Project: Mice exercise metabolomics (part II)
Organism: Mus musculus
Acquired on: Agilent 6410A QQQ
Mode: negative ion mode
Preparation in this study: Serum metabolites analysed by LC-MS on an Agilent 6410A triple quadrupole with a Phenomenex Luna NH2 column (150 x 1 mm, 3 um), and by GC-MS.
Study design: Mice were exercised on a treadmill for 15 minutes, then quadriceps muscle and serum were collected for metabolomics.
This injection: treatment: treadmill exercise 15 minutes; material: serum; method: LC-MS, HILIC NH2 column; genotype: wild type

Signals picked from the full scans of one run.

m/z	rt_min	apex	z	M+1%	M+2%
172.967	0.17	4.6e3	-	-	-
955.973	0.26	3.6e4	1	21	-
978.982	0.26	1.5e4	-	-	-
261.057	0.41	4.5e3	-	-	-
208.937	0.51	9.1e3	-	-	-
232.927	0.87	6.1e3	-	-	-
172.960	0.91	5.0e3	-	-	-
172.962	0.92	4.9e3	-	-	-
286.914	0.92	4.3e3	-	-	-
248.974	1.09	6.6e3	-	-	-
249.039	1.27	6.6e3	1	11	-
210.933	1.29	4.3e3	-	-	-
247.043	1.44	1.5e4	-	-	-
261.059	1.46	4.6e3	-	-	-
675.484	1.54	8.3e3	1	50	-
629.493	1.54	5.3e3	1	39	41
703.515	1.54	4.6e3	-	-	-
682.589	1.56	4.7e3	-	-	-
281.249	1.57	4.6e3	-	-	-
600.514	1.59	6.3e4	1	40	39
699.520	1.59	1.3e4	1	46	-
564.538	1.59	1.2e4	1	39	12
651.519	1.59	8.4e3	-	-	-
701.529	1.59	7.6e3	1	36	-
725.537	1.59	7.2e3	1	43	-
598.500	1.59	6.7e3	1	62	-
703.542	1.59	5.5e3	-	-	-
572.483	1.59	5.3e3	1	40	44
727.551	1.59	4.5e3	1	49	33
624.559	1.61	3.5e4	1	47	13
207.071	1.61	1.5e4	1	17	-
653.533	1.61	1.0e4	1	44	-
677.530	1.61	7.4e3	1	48	-
627.519	1.61	7.2e3	1	45	-
435.291	1.61	6.0e3	1	27	47
622.543	1.61	4.8e3	-	-	-
336.329	1.62	2.2e4	1	25	4
396.349	1.62	9.9e3	1	28	-
372.305	1.62	6.0e3	1	24	32
157.125	1.62	5.7e3	1	11	-
59.016	1.64	1.8e4	-	-	-
417.323	1.64	8.6e3	1	25	-
461.293	1.64	5.8e3	1	26	-
242.177	1.64	5.3e3	1	17	-
389.292	1.66	5.9e3	1	25	-
412.344	1.66	4.3e3	-	-	-
864.577	1.69	2.6e5	1	52	46
840.562	1.69	1.3e5	1	33	-
844.577	1.69	1.9e4	1	41	22
892.602	1.69	1.6e4	1	53	37
862.561	1.69	1.2e4	1	54	-
890.587	1.69	1.2e4	1	58	-
850.565	1.69	1.1e4	1	57	49
888.575	1.69	7.4e3	1	53	-
848.585	1.69	6.2e3	1	54	-
818.581	1.71	6.8e4	1	45	29
816.565	1.71	6.2e4	1	49	-
790.554	1.71	2.6e4	1	46	107
836.544	1.71	7.3e3	-	-	-
826.557	1.71	5.3e3	-	-	-
838.540	1.72	6.2e3	1	84	-
530.304	1.76	7.3e3	1	35	46
554.346	1.76	6.8e3	1	32	-
556.327	1.76	6.5e3	1	33	-
175.045	1.77	2.1e4	1	16	6
247.044	1.84	1.1e4	1	15	-
966.001	1.84	8.5e3	-	-	-
762.517	1.87	7.7e3	-	-	-
746.509	1.87	5.0e3	1	67	33
843.562	1.96	2.6e4	-	-	-
850.566	1.96	1.3e4	1	53	43
862.561	1.96	1.0e4	1	54	-
766.531	1.96	9.7e3	1	42	59
826.559	1.96	6.0e3	1	57	-
372.304	1.96	5.8e3	1	29	41
864.577	1.97	2.5e5	1	52	50
840.566	1.97	1.2e5	1	50	-
818.586	1.97	9.1e4	1	45	27
816.568	1.97	6.5e4	1	48	-
792.563	1.97	3.4e4	1	48	62
790.560	1.97	3.1e4	1	51	-
844.587	1.97	2.4e4	-	-	-
892.604	1.97	1.9e4	1	52	41
789.610	1.97	1.5e4	-	-	-
890.588	1.97	1.2e4	1	57	-
845.601	1.97	1.0e4	1	86	-
804.571	1.97	7.6e3	1	51	45
848.590	1.97	7.4e3	1	51	-
764.541	1.97	6.5e3	-	-	-
888.575	1.97	6.0e3	1	56	-
675.509	1.97	6.0e3	1	40	-
598.499	1.97	5.7e3	1	62	-
788.539	1.97	5.2e3	-	-	-
765.557	1.97	5.1e3	-	-	-
629.501	1.97	4.4e3	1	41	44
600.513	1.99	6.4e4	1	40	39
653.535	1.99	2.2e4	1	43	24
699.518	1.99	1.8e4	1	49	-
627.522	1.99	1.3e4	1	52	-
651.520	1.99	1.3e4	1	42	-
